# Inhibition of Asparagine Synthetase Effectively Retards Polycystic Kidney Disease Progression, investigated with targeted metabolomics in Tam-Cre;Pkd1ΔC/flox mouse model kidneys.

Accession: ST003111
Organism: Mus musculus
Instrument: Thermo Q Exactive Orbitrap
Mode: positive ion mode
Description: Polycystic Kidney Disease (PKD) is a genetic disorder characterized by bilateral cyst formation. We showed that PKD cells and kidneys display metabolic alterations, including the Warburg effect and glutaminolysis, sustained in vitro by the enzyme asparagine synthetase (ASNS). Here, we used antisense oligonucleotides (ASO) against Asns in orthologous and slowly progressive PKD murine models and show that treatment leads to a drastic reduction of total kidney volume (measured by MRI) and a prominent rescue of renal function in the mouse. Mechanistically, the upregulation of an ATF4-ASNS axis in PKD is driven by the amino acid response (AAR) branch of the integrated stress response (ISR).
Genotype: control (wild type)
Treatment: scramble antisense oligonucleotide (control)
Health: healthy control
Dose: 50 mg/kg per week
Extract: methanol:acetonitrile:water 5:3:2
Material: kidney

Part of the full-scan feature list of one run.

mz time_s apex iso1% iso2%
302.244 38 3.5e5 - -
808.740 38 3.4e5 78 -
716.744 38 3.3e5 - -
798.707 38 3.3e5 - -
428.820 38 3.2e5 - -
774.746 38 3.2e5 60 -
292.845 38 3.1e5 - -
564.795 38 3.1e5 - -
733.766 38 2.8e5 - -
664.778 38 2.7e5 - -
784.732 38 2.7e5 - -
706.759 38 2.7e5 - -
648.756 38 2.5e5 - -
852.720 38 2.5e5 - -
656.791 38 2.4e5 - -
208.884 38 2.4e5 - -
866.695 38 2.4e5 - -
442.796 38 2.3e5 - -
108.949 38 2.3e5 - -
266.160 38 2.3e5 - -
86.909 38 1.8e5 - -
357.250 38 1.7e5 - -
381.167 38 1.7e5 - -
303.044 38 1.6e5 - -
580.769 38 1.3e5 - -
179.128 38 1.2e5 - -
236.079 38 1.2e5 - -
590.968 38 1.2e5 - -
192.074 38 1.2e5 - -
230.030 38 1.1e5 - -
387.006 38 1.1e5 - -
262.069 38 1.0e5 - -
507.006 38 8.8e4 - -
144.063 38 1.5e5 - -
223.946 39 7.3e5 - -
219.026 39 7.2e5 - -
74.096 39 6.4e5 - -
122.081 39 5.1e5 - -
150.113 39 3.5e5 - -
319.161 39 1.2e5 - -
164.008 39 1.8e6 - -
254.019 39 1.7e6 - -
427.088 39 1.5e6 - -
203.053 39 1.2e6 - -
201.934 39 1.1e6 - -
179.982 39 9.2e5 - -
289.023 39 5.6e5 - -
262.140 39 5.4e5 - -
155.043 39 5.0e5 - -
219.134 39 4.6e5 - -
224.027 39 3.9e5 - -
273.119 39 3.2e5 - -
389.132 39 2.7e5 - -
133.061 39 1.8e6 - -
331.070 39 1.7e6 - -
204.154 39 1.2e6 - -
229.129 39 8.9e5 - -
201.054 39 7.6e5 - -
310.057 39 6.6e5 - -
489.115 39 6.1e5 - -
456.085 39 6.0e5 - -
150.000 39 5.6e5 - -
325.092 39 5.4e5 - -
414.038 39 4.8e5 - -
421.111 39 4.6e5 - -
210.134 39 4.2e5 - -
326.031 39 3.8e5 - -
170.042 39 3.7e5 - -
325.161 39 3.3e5 - -
473.165 39 3.3e5 - -
309.129 39 3.3e5 - -
272.172 39 3.2e5 - -
220.968 39 2.9e5 - -
259.140 39 2.9e5 - -
112.051 39 2.7e5 - -
305.134 39 2.7e5 - -
87.044 39 2.6e5 - -
539.052 39 2.6e5 - -
291.130 39 2.0e5 - -
115.070 39 1.6e6 - -
273.075 39 1.4e6 - -
523.048 39 1.3e6 17 16
159.076 39 1.3e6 - -
633.154 39 1.2e6 - -
508.140 39 1.1e6 - -
178.071 39 1.0e6 - -
259.108 39 9.9e5 - -
191.066 39 8.8e5 - -
267.041 39 8.7e5 - -
215.070 39 8.4e5 - -
247.140 39 7.9e5 - -
399.129 39 7.8e5 - -
214.051 39 7.5e5 - -
517.071 39 7.2e5 - -
88.039 39 7.2e5 - -
655.137 39 7.0e5 - -
309.088 39 6.6e5 - -
273.018 39 6.3e5 - -
414.007 39 6.0e5 - -
116.034 39 5.8e5 - -
